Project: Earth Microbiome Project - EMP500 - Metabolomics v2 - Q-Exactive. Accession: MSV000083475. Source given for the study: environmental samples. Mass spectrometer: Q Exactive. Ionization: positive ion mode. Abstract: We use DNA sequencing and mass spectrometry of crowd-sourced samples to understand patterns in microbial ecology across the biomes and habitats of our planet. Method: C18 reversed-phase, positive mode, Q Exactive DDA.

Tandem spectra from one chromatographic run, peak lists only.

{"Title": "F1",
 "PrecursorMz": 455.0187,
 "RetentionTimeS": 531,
 "m_z": [58.0656, 86.0964, 215.2098, 235.7285, 455.0181],
 "rel": [309, 999, 25, 23, 191]}

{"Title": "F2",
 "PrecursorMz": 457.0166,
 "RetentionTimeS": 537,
 "m_z": [58.0656, 86.0964, 89.0801, 457.0159],
 "rel": [345, 999, 32, 233]}

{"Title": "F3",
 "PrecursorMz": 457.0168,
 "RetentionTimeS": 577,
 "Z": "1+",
 "m_z": [58.0655, 86.0964, 449.3290, 457.0183],
 "rel": [357, 999, 48, 171]}

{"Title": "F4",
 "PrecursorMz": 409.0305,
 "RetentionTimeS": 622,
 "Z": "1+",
 "m_z": [58.0655, 86.0965, 264.8017, 395.4435, 409.0308],
 "rel": [274, 999, 42, 48, 380]}

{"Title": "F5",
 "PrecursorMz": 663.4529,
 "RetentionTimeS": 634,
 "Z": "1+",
 "m_z": [52.9119, 57.0703, 139.0055, 180.8374, 192.0902, 245.9146, 312.9389, 319.6827, 327.0770, 383.1407, 439.2027, 495.2654, 551.3275, 607.3896],
 "rel": [30, 282, 34, 35, 38, 40, 35, 39, 312, 473, 626, 999, 302, 135]}

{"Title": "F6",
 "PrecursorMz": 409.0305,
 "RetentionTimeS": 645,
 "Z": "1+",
 "m_z": [58.0656, 86.0966, 352.3701, 409.0283],
 "rel": [246, 999, 54, 360]}

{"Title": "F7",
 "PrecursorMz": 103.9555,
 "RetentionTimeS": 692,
 "m_z": [58.0655, 60.0812, 62.9294, 63.9961, 64.9117],
 "rel": [14, 64, 999, 12, 12]}

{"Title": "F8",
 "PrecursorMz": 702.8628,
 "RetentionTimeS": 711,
 "m_z": [90.9767, 117.9095, 158.9641, 226.9516, 294.9387, 362.9262, 371.7983, 430.9115, 467.8440],
 "rel": [461, 10, 578, 999, 39, 150, 13, 17, 14]}

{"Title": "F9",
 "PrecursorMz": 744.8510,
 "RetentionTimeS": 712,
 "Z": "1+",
 "m_z": [64.9778, 90.9768, 158.9649, 200.9522, 226.9517, 317.2472, 336.9265, 404.9135, 605.5668, 668.8386, 702.7714],
 "rel": [510, 41, 52, 999, 73, 23, 323, 80, 25, 27, 27]}

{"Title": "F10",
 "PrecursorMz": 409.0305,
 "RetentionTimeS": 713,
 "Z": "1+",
 "m_z": [58.0656, 86.0966, 409.0308],
 "rel": [284, 999, 341]}

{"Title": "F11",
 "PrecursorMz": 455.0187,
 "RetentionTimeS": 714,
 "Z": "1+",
 "m_z": [58.0656, 86.0965, 455.0185],
 "rel": [296, 999, 185]}

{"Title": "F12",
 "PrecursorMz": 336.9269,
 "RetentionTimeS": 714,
 "m_z": [64.9778, 85.0350, 90.9768, 94.9001, 100.0082, 120.9633, 163.0486, 200.9523],
 "rel": [999, 12, 28, 11, 11, 13, 14, 154]}
